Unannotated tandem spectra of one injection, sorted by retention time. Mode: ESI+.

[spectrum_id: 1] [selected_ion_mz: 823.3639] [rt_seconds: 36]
peak_mz | Rel. Int.
409.1602 | 20
437.1914 | 100
453.1641 | 4
823.3647 | 31
//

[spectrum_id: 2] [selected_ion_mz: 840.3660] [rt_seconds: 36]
peak_mz | Rel. Int.
425.1340 | 22
426.1374 | 21
453.1654 | 92
454.1690 | 100
//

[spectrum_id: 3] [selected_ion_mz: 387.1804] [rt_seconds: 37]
peak_mz | Rel. Int.
93.0708 | 2
105.0706 | 46
119.0498 | 2
121.0649 | 9
147.0647 | 2
175.0149 | 18
227.0474 | 2
231.0776 | 3
267.1216 | 4
275.0668 | 5
281.1002 | 2
331.1290 | 51
387.1855 | 100
//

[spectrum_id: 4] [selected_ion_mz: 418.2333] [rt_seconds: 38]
peak_mz | Rel. Int.
108.0880 | 3
117.0669 | 3
119.0858 | 100
120.0888 | 100
121.0924 | 25
122.0947 | 5
133.0646 | 5
135.0807 | 10
136.0840 | 8
283.1461 | 6
284.1510 | 4
383.2242 | 8
401.1938 | 12
//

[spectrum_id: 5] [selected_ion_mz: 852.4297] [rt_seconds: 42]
peak_mz | Rel. Int.
437.1911 | 100
438.1957 | 96
//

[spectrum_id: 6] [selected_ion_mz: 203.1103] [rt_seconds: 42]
peak_mz | Rel. Int.
60.0435 | 12
82.9985 | 87
101.0079 | 80
102.0910 | 8
120.9707 | 6
129.0678 | 23
143.0544 | 100
161.0971 | 3
185.0919 | 18
203.1078 | 69
//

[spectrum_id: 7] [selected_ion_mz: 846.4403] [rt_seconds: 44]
peak_mz | Rel. Int.
119.0858 | 10
135.0804 | 3
281.1379 | 7
415.2099 | 100
432.2367 | 33
846.4376 | 15
//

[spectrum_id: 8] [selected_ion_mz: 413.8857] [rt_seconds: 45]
peak_mz | Rel. Int.
88.1132 | 55
98.9863 | 36
119.0833 | 92
133.0655 | 56
134.0676 | 15
210.9473 | 14
263.1292 | 43
313.1216 | 12
320.9165 | 32
353.9594 | 18
369.1799 | 38
396.9274 | 100
397.1928 | 66
397.2077 | 19
//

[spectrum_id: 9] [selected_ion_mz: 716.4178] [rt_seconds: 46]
peak_mz | Rel. Int.
89.0605 | 4
133.0858 | 10
177.1115 | 6
207.1701 | 4
274.1050 | 6
285.1878 | 11
302.1376 | 100
302.2121 | 27
415.2045 | 7
437.1862 | 10
438.1920 | 14
656.1357 | 8
699.4027 | 15
707.9199 | 56
//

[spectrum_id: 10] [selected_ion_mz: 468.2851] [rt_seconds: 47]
peak_mz | Rel. Int.
83.0886 | 4
89.0574 | 2
100.1131 | 25
133.0854 | 2
177.1128 | 3
184.0726 | 3
239.1449 | 8
283.1764 | 13
331.1327 | 5
339.0387 | 2
395.1023 | 10
451.1659 | 21
451.3606 | 10
468.2871 | 100
//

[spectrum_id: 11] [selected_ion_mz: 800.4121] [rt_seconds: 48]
peak_mz | Rel. Int.
119.0852 | 10
281.1391 | 6
313.1201 | 11
369.1798 | 52
386.2072 | 26
415.2080 | 100
432.2362 | 25
800.4095 | 31
//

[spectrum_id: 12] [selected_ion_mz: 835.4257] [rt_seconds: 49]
peak_mz | Rel. Int.
287.1450 | 3
421.2171 | 100
437.1906 | 42
//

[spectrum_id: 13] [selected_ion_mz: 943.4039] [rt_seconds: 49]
peak_mz | Rel. Int.
437.1908 | 29
438.1898 | 4
473.1436 | 70
527.2014 | 3
529.0933 | 5
529.2053 | 100
937.5640 | 5
943.4083 | 90
//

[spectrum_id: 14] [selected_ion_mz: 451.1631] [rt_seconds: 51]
peak_mz | Rel. Int.
119.0845 | 3
165.0324 | 3
175.0165 | 6
321.0280 | 3
331.1306 | 19
339.0384 | 3
377.0920 | 7
387.1956 | 6
391.1661 | 5
395.0996 | 22
433.1591 | 8
433.8856 | 17
434.1786 | 9
451.1607 | 100
//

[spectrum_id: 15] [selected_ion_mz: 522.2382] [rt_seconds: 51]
peak_mz | Rel. Int.
88.1137 | 4
260.9952 | 5
265.1081 | 3
337.0199 | 12
385.1679 | 5
393.0845 | 42
437.1957 | 4
449.1476 | 100
505.2160 | 18
522.2391 | 26
//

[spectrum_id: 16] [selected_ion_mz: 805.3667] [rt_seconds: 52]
peak_mz | Rel. Int.
391.1778 | 12
421.2091 | 4
437.1915 | 100
805.3665 | 32
//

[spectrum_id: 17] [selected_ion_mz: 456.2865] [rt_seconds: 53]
peak_mz | Rel. Int.
59.0630 | 4
88.1134 | 34
119.0839 | 2
156.1382 | 3
336.1931 | 2
396.1628 | 1
403.3192 | 2
421.3230 | 2
438.2906 | 3
439.2210 | 1
439.2627 | 1
439.3504 | 1
456.2800 | 100
//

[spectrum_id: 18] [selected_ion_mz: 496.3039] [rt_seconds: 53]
peak_mz | Rel. Int.
55.0570 | 1
83.0889 | 1
100.1133 | 12
119.0860 | 2
135.0783 | 1
197.1884 | 1
263.1219 | 1
283.1720 | 2
397.2001 | 6
425.3431 | 1
438.1948 | 2
479.3642 | 2
496.3025 | 100
//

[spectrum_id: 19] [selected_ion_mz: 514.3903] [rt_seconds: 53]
peak_mz | Rel. Int.
83.0867 | 11
100.1133 | 100
119.0859 | 38
135.0805 | 10
281.1367 | 9
295.1167 | 3
371.2245 | 3
415.2085 | 83
497.3664 | 8
514.3943 | 13
//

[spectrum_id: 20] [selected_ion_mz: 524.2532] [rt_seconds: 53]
peak_mz | Rel. Int.
331.1298 | 13
377.0897 | 6
387.1919 | 9
395.1005 | 21
433.1512 | 8
451.1636 | 100
507.2251 | 8
524.2548 | 15
//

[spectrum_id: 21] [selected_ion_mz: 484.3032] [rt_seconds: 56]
peak_mz | Rel. Int.
83.0873 | 2
88.1132 | 25
100.1129 | 12
133.0641 | 3
251.1283 | 5
385.2005 | 1
413.3378 | 1
431.3398 | 2
449.3631 | 2
467.3498 | 2
484.3036 | 100
//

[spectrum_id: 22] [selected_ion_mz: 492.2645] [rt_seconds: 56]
peak_mz | Rel. Int.
59.0629 | 2
88.1133 | 28
104.1061 | 2
184.0731 | 13
307.1159 | 2
363.1720 | 10
419.2314 | 6
433.2241 | 2
457.3260 | 2
474.3004 | 4
475.2273 | 5
475.2924 | 8
475.3112 | 2
492.2615 | 100
//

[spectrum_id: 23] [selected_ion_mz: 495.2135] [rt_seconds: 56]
peak_mz | Rel. Int.
59.0629 | 1
88.1137 | 1
184.0731 | 5
185.0740 | 2
216.9421 | 1
375.1752 | 1
435.1579 | 5
435.1900 | 1
437.1898 | 3
477.2199 | 1
486.8253 | 1
495.2116 | 100
//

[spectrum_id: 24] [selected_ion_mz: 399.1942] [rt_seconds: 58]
peak_mz | Rel. Int.
83.0536 | 5
119.0855 | 45
135.0796 | 6
175.0631 | 5
199.0749 | 7
227.0459 | 11
235.1427 | 5
256.9650 | 17
287.0676 | 22
299.1592 | 11
338.9685 | 39
339.2172 | 6
343.1301 | 100
399.1921 | 96
//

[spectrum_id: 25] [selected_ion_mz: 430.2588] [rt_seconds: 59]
peak_mz | Rel. Int.
88.1136 | 47
102.1295 | 4
119.0922 | 2
133.0653 | 46
133.1001 | 2
135.0816 | 3
251.1302 | 38
263.1266 | 6
279.1229 | 6
333.2981 | 7
385.1994 | 12
395.2744 | 2
413.1969 | 13
430.2599 | 100
//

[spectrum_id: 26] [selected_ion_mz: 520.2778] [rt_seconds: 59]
peak_mz | Rel. Int.
88.1132 | 17
104.1065 | 4
165.0312 | 3
184.0725 | 23
185.0759 | 6
217.1010 | 10
353.1974 | 4
437.2019 | 3
438.1958 | 5
447.1669 | 8
485.3169 | 5
502.3225 | 9
503.2291 | 100
520.2850 | 50
//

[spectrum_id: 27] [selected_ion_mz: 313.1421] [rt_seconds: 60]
peak_mz | Rel. Int.
91.0555 | 73
149.0228 | 100
205.0878 | 24
239.0690 | 4
313.1424 | 38
//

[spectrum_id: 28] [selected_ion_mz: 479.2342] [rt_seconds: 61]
peak_mz | Rel. Int.
88.1106 | 2
216.9409 | 2
358.9475 | 2
359.1735 | 2
396.2119 | 1
418.9455 | 1
419.1848 | 36
434.1808 | 5
435.2645 | 5
462.3475 | 4
479.2409 | 100
//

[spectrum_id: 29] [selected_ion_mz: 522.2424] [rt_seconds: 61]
peak_mz | Rel. Int.
88.1137 | 4
105.0701 | 20
119.0517 | 9
184.0695 | 4
265.1057 | 12
385.1674 | 11
393.0805 | 9
399.1447 | 4
449.1418 | 19
479.2115 | 5
505.2207 | 100
522.2428 | 61
//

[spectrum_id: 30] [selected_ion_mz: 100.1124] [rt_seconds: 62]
peak_mz | Rel. Int.
55.0572 | 100
83.0878 | 81
100.1143 | 90
//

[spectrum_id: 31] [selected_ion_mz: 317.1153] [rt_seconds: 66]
peak_mz | Rel. Int.
98.9767 | 1
152.1136 | 1
180.1872 | 1
196.9152 | 1
196.9499 | 4
236.2439 | 2
246.2258 | 6
256.9559 | 5
256.9702 | 8
264.2384 | 4
281.2584 | 2
282.2484 | 22
300.2585 | 10
317.1140 | 100
//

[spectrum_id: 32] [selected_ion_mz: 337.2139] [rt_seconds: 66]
peak_mz | Rel. Int.
59.0630 | 44
105.0712 | 2
133.0655 | 11
137.0938 | 1
157.1033 | 2
159.1193 | 4
187.1100 | 5
216.9499 | 2
238.1498 | 2
277.0121 | 1
279.0867 | 2
337.2124 | 100
//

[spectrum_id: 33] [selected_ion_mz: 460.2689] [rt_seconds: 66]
peak_mz | Rel. Int.
119.0857 | 38
133.0646 | 12
135.0797 | 12
159.1154 | 4
231.0997 | 6
249.1145 | 10
281.1396 | 9
291.1569 | 5
309.1673 | 4
397.2122 | 5
415.2085 | 64
425.2313 | 5
443.2355 | 4
460.2680 | 100
//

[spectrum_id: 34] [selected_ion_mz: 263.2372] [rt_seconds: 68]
peak_mz | Rel. Int.
69.0333 | 10
82.9983 | 34
101.0091 | 50
104.9916 | 7
119.0881 | 11
121.1060 | 5
133.0679 | 14
143.0159 | 22
143.0553 | 100
189.0914 | 6
203.0768 | 16
203.1114 | 72
245.2242 | 6
263.2371 | 41
//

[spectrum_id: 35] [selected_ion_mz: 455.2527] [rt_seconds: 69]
peak_mz | Rel. Int.
59.0627 | 61
119.0840 | 2
455.2510 | 100
//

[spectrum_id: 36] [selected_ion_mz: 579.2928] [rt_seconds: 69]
peak_mz | Rel. Int.
184.0727 | 30
185.0755 | 8
301.1399 | 95
503.3329 | 4
520.3354 | 14
520.3536 | 6
521.3401 | 100
534.2535 | 3
579.2927 | 43
//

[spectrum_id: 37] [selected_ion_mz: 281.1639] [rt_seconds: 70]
peak_mz | Rel. Int.
57.0731 | 8
98.9772 | 7
100.9781 | 6
122.0328 | 5
149.0241 | 64
150.0261 | 82
151.0279 | 100
158.9954 | 5
161.0278 | 6
206.0909 | 5
207.0912 | 12
221.0824 | 5
225.0997 | 7
281.1642 | 51
//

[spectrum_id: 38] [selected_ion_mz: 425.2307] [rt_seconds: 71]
peak_mz | Rel. Int.
85.0305 | 18
88.1181 | 7
133.0652 | 100
141.0924 | 11
157.0928 | 7
159.1152 | 13
177.1229 | 11
187.1135 | 15
233.1138 | 12
239.1484 | 7
249.1063 | 7
249.1152 | 8
291.1597 | 94
408.3380 | 22
//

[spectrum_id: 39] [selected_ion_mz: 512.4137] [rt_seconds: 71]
peak_mz | Rel. Int.
89.0617 | 5
104.1062 | 8
133.0862 | 11
177.1115 | 5
184.0727 | 36
221.1341 | 3
258.1147 | 5
283.1735 | 4
327.2004 | 47
477.3086 | 7
477.3805 | 3
494.3217 | 12
495.3963 | 11
512.4130 | 100
//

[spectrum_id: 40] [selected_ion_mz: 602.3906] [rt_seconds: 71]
peak_mz | Rel. Int.
184.0731 | 14
526.3272 | 5
544.3374 | 100
602.3860 | 19
//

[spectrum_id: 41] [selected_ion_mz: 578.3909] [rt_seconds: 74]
peak_mz | Rel. Int.
184.0729 | 15
502.3261 | 7
520.3380 | 100
578.3892 | 15
//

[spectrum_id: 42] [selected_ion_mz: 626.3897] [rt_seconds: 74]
peak_mz | Rel. Int.
184.0725 | 8
550.3248 | 5
568.3364 | 100
626.3911 | 12
//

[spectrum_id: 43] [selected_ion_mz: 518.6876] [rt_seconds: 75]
peak_mz | Rel. Int.
104.1089 | 8
125.0005 | 25
184.0635 | 31
184.0771 | 100
281.1357 | 13
459.2388 | 48
483.3575 | 50
//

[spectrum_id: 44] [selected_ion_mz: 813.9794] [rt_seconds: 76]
peak_mz | Rel. Int.
104.1084 | 4
483.2492 | 25
507.2471 | 13
520.3393 | 10
542.3187 | 100
566.3181 | 44
568.3218 | 8
813.9826 | 51
//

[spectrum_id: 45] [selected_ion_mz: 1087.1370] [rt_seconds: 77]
peak_mz | Rel. Int.
507.2428 | 1
508.2510 | 1
520.3358 | 1
542.3182 | 3
543.3229 | 3
544.3323 | 5
566.3151 | 2
567.3234 | 2
1062.6595 | 1
1063.6532 | 2
1063.6812 | 1
1064.6709 | 2
1085.6351 | 3
1087.1521 | 100
//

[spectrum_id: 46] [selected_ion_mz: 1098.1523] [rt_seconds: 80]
peak_mz | Rel. Int.
483.2413 | 3
507.2551 | 5
542.3163 | 19
543.3274 | 8
545.3234 | 3
558.2842 | 5
566.3150 | 25
567.3212 | 8
582.2906 | 3
1039.6544 | 4
1085.6422 | 34
1086.6516 | 29
1086.6981 | 5
1098.1421 | 100
//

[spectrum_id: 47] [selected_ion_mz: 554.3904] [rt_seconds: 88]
peak_mz | Rel. Int.
184.0737 | 21
478.3289 | 7
496.3396 | 100
554.3925 | 14
//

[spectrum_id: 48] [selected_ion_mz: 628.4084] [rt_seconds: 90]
peak_mz | Rel. Int.
184.0726 | 14
496.3412 | 19
497.3419 | 19
518.3229 | 4
552.3438 | 4
570.3512 | 100
592.2324 | 4
592.2462 | 5
611.4866 | 3
//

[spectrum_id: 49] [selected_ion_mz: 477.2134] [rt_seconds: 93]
peak_mz | Rel. Int.
117.0066 | 7
147.0193 | 7
165.0317 | 13
183.0439 | 17
215.0796 | 5
229.0005 | 51
379.1079 | 14
417.1714 | 6
434.2396 | 7
435.1701 | 100
442.3465 | 3
459.3441 | 5
//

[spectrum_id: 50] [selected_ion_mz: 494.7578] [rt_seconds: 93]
peak_mz | Rel. Int.
88.1129 | 10
184.0706 | 21
431.2067 | 26
435.1666 | 100
464.2615 | 27
477.2126 | 28
477.2369 | 21
//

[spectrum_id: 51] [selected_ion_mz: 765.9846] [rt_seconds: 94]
peak_mz | Rel. Int.
459.2442 | 24
518.3179 | 100
765.9852 | 25
//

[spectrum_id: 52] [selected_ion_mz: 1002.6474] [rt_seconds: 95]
peak_mz | Rel. Int.
459.2444 | 1
478.3244 | 1
496.3383 | 6
510.3531 | 1
518.3218 | 3
754.9849 | 1
910.5392 | 1
991.6658 | 20
999.4295 | 1
1002.6522 | 100
//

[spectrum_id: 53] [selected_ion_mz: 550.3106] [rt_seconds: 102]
peak_mz | Rel. Int.
59.0633 | 5
119.0861 | 24
133.0645 | 5
135.0808 | 3
184.0743 | 5
237.1635 | 15
279.1219 | 4
297.1359 | 4
309.1306 | 7
413.1981 | 6
435.1683 | 6
491.2351 | 7
533.2894 | 68
550.3042 | 100
//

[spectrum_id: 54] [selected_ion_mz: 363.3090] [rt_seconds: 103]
peak_mz | Rel. Int.
59.0619 | 11
89.0616 | 12
107.0656 | 10
121.0116 | 10
133.0864 | 43
195.1237 | 100
198.9733 | 23
242.9805 | 29
242.9978 | 22
263.0903 | 11
285.1633 | 23
345.2815 | 34
346.0281 | 26
363.3041 | 76
//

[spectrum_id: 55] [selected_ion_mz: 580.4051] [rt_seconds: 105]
peak_mz | Rel. Int.
184.0730 | 11
504.3421 | 7
522.3542 | 100
580.4067 | 15
//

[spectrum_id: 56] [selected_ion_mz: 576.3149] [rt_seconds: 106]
peak_mz | Rel. Int.
100.1127 | 10
165.0327 | 3
183.0418 | 9
229.0005 | 33
379.1103 | 13
417.1653 | 4
435.1685 | 74
477.2151 | 89
517.2469 | 3
518.3275 | 4
520.3352 | 4
559.8140 | 3
576.3181 | 100
//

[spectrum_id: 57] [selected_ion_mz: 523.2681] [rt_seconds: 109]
peak_mz | Rel. Int.
86.0976 | 4
104.1075 | 21
105.1106 | 6
124.9996 | 5
184.0730 | 100
185.0756 | 26
340.2926 | 5
505.3464 | 56
521.6924 | 4
523.2638 | 5
//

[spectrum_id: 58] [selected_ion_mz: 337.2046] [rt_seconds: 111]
peak_mz | Rel. Int.
89.0604 | 23
96.0821 | 7
151.0961 | 85
152.0982 | 55
156.9813 | 9
170.9943 | 14
199.0281 | 9
216.9471 | 11
225.0331 | 8
250.2169 | 6
279.0897 | 11
302.2809 | 8
319.1933 | 100
320.2916 | 81
//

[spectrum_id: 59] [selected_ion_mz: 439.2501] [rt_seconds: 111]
peak_mz | Rel. Int.
319.1935 | 100
379.2132 | 15
439.2450 | 23
//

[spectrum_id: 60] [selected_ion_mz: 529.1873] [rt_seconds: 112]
peak_mz | Rel. Int.
104.1068 | 9
133.0886 | 4
327.2869 | 6
328.2005 | 4
409.1722 | 3
470.2734 | 3
473.1222 | 84
492.2616 | 3
492.3389 | 22
499.7886 | 6
527.6393 | 5
529.1853 | 100
//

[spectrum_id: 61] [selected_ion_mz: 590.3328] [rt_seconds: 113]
peak_mz | Rel. Int.
100.1121 | 4
183.0416 | 6
229.0013 | 24
379.1064 | 6
435.1689 | 100
473.2611 | 8
491.2293 | 19
532.3344 | 11
590.3297 | 86
//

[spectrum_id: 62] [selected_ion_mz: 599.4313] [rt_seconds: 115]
peak_mz | Rel. Int.
104.1064 | 10
184.0745 | 29
219.1787 | 15
319.1924 | 81
435.2375 | 9
436.2555 | 12
470.2328 | 31
494.3416 | 12
510.3522 | 38
511.3438 | 9
511.3596 | 21
512.3533 | 100
526.2991 | 39
539.2346 | 8
//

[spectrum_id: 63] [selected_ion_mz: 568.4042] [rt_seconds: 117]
peak_mz | Rel. Int.
184.0728 | 14
492.3418 | 8
510.3542 | 100
568.4052 | 15
//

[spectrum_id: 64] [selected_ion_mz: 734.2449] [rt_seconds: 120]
peak_mz | Rel. Int.
532.3316 | 3
616.1730 | 100
630.3027 | 3
674.2256 | 22
734.2468 | 12
//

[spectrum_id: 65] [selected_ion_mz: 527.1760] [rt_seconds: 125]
peak_mz | Rel. Int.
89.0600 | 4
184.0712 | 6
223.0506 | 5
224.0546 | 4
327.1989 | 15
328.2031 | 17
453.1216 | 6
454.1272 | 18
457.1435 | 8
471.1037 | 10
471.1259 | 8
510.1876 | 71
510.4061 | 13
527.1717 | 100
//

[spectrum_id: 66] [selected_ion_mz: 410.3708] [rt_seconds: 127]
peak_mz | Rel. Int.
59.0629 | 27
88.1105 | 2
100.1120 | 3
281.1194 | 2
282.1645 | 5
323.2180 | 3
324.2192 | 2
350.3189 | 4
392.2245 | 2
393.2608 | 4
393.2767 | 3
393.2846 | 4
393.3227 | 7
410.3721 | 100
//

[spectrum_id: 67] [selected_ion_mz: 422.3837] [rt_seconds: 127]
peak_mz | Rel. Int.
89.0612 | 4
127.1098 | 1
133.0854 | 5
149.0233 | 4
195.1232 | 11
239.1455 | 3
240.1499 | 3
255.2319 | 6
295.1847 | 2
362.2169 | 11
362.2403 | 1
377.3250 | 11
378.2313 | 2
422.3810 | 100
//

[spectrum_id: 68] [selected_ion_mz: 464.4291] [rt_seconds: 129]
peak_mz | Rel. Int.
88.1129 | 64
171.1360 | 3
223.0602 | 2
292.2985 | 26
310.3100 | 16
346.2092 | 2
390.2722 | 5
404.1560 | 4
429.3224 | 9
446.2951 | 12
446.3173 | 5
447.3383 | 3
464.4304 | 100
//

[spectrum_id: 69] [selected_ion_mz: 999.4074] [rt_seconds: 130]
peak_mz | Rel. Int.
455.1367 | 6
511.1974 | 60
546.3483 | 5
939.4906 | 3
999.3981 | 100
//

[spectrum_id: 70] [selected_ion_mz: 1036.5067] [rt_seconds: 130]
peak_mz | Rel. Int.
119.0852 | 3
397.1979 | 6
411.1750 | 3
531.2722 | 100
547.2688 | 4
548.3005 | 41
1036.5054 | 52
//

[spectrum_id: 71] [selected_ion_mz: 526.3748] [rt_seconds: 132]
peak_mz | Rel. Int.
124.9990 | 1
184.0726 | 33
185.0760 | 15
186.0768 | 11
327.1996 | 1
453.1160 | 1
508.3650 | 5
509.1836 | 11
526.3748 | 100
//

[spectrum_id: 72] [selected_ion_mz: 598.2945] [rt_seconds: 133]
peak_mz | Rel. Int.
104.1083 | 2
162.9462 | 2
257.9966 | 2
323.2278 | 3
459.2199 | 2
487.2862 | 2
506.2862 | 4
525.1650 | 2
538.2624 | 2
538.2883 | 4
562.3029 | 3
562.3225 | 4
581.2381 | 13
598.2921 | 100
//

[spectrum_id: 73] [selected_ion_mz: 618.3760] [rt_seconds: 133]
peak_mz | Rel. Int.
88.1132 | 22
531.2578 | 1
558.4430 | 2
559.1724 | 1
616.3892 | 1
618.3766 | 100
//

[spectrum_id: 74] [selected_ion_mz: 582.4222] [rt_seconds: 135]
peak_mz | Rel. Int.
184.0723 | 14
506.3591 | 7
524.3696 | 100
582.4230 | 13
//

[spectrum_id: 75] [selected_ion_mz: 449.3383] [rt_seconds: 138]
peak_mz | Rel. Int.
59.0626 | 100
366.1742 | 11
389.1868 | 10
389.2111 | 8
389.2453 | 10
391.3702 | 21
393.0853 | 8
396.3347 | 12
413.3347 | 10
414.3418 | 83
431.3258 | 10
431.3522 | 26
432.3326 | 20
432.3563 | 43
//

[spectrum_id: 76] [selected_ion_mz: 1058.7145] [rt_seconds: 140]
peak_mz | Rel. Int.
524.3676 | 6
546.3516 | 3
1047.7307 | 22
1055.3237 | 1
1058.7152 | 100
//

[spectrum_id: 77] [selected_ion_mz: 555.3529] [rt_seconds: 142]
peak_mz | Rel. Int.
104.1069 | 7
184.0742 | 29
299.1068 | 7
312.1183 | 7
354.1595 | 6
377.0876 | 7
378.0980 | 9
434.1550 | 6
520.3339 | 11
522.3529 | 4
523.3586 | 15
538.1859 | 18
538.3488 | 96
555.3492 | 100
//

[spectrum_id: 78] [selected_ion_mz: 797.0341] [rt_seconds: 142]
peak_mz | Rel. Int.
104.1060 | 4
184.0716 | 7
487.2765 | 18
506.3620 | 5
524.3679 | 68
546.3507 | 100
797.0330 | 41
//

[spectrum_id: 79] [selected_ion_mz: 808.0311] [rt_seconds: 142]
peak_mz | Rel. Int.
487.2766 | 22
546.3507 | 100
808.0314 | 28
//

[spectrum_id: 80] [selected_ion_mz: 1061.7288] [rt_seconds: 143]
peak_mz | Rel. Int.
487.2783 | 2
524.3696 | 7
525.3716 | 6
530.3781 | 4
538.3552 | 1
538.3744 | 2
546.3510 | 19
547.3512 | 2
1048.7329 | 8
1051.7537 | 1
1052.7311 | 2
1052.7485 | 2
1053.7340 | 21
1061.7229 | 100
//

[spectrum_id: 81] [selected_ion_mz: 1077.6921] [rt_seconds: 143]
peak_mz | Rel. Int.
487.2781 | 7
488.2788 | 4
546.3508 | 100
547.3550 | 73
562.3211 | 18
1069.7114 | 10
1077.6908 | 22
//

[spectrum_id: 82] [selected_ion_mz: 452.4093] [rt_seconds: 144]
peak_mz | Rel. Int.
89.0605 | 13
133.0860 | 19
177.1115 | 6
239.1485 | 100
435.3680 | 43
//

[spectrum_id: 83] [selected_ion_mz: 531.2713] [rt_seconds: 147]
peak_mz | Rel. Int.
104.1085 | 3
119.0852 | 34
133.0641 | 9
235.1432 | 4
263.1256 | 6
307.1153 | 3
348.3231 | 2
397.2021 | 9
411.1856 | 5
428.2839 | 2
454.2942 | 2
471.3046 | 4
472.3041 | 21
531.2723 | 100
//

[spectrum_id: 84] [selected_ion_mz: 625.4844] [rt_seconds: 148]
peak_mz | Rel. Int.
59.0629 | 9
104.1081 | 9
184.0727 | 9
343.1879 | 4
506.3508 | 5
524.3682 | 100
525.3666 | 5
526.3818 | 10
538.3600 | 5
563.3136 | 8
//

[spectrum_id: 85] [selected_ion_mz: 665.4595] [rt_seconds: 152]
peak_mz | Rel. Int.
100.1126 | 100
184.0709 | 49
219.1680 | 24
318.1493 | 11
446.1566 | 29
447.1584 | 27
581.2399 | 34
582.2463 | 19
605.2374 | 24
637.3036 | 88
638.3120 | 92
654.3226 | 20
655.3239 | 16
659.2916 | 30
//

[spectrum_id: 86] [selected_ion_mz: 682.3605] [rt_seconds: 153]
peak_mz | Rel. Int.
393.0846 | 1
525.1754 | 2
581.2403 | 12
637.3029 | 23
682.3600 | 100
//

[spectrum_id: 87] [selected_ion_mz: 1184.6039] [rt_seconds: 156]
peak_mz | Rel. Int.
397.2000 | 5
531.2729 | 100
548.2988 | 13
637.3035 | 5
1184.5948 | 49
//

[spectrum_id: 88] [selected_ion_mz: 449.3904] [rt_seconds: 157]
peak_mz | Rel. Int.
59.0644 | 100
59.0756 | 20
80.9506 | 6
102.1286 | 36
337.0155 | 36
337.0303 | 48
389.2124 | 13
391.1961 | 26
393.0827 | 97
411.3175 | 40
431.3395 | 54
//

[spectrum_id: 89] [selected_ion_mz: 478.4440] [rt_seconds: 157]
peak_mz | Rel. Int.
88.1132 | 81
478.4454 | 100
//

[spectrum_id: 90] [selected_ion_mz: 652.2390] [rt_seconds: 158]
peak_mz | Rel. Int.
184.0734 | 14
635.2877 | 100
//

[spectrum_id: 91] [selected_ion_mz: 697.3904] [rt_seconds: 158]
peak_mz | Rel. Int.
525.1776 | 7
581.2400 | 31
637.3015 | 100
//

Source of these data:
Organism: Rattus norvegicus
This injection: sex: Male; method: RP LC-QTOF; strain: low capacity runner (LCR); treatment: untrained control; material: plasma; time: 4 week of age
Data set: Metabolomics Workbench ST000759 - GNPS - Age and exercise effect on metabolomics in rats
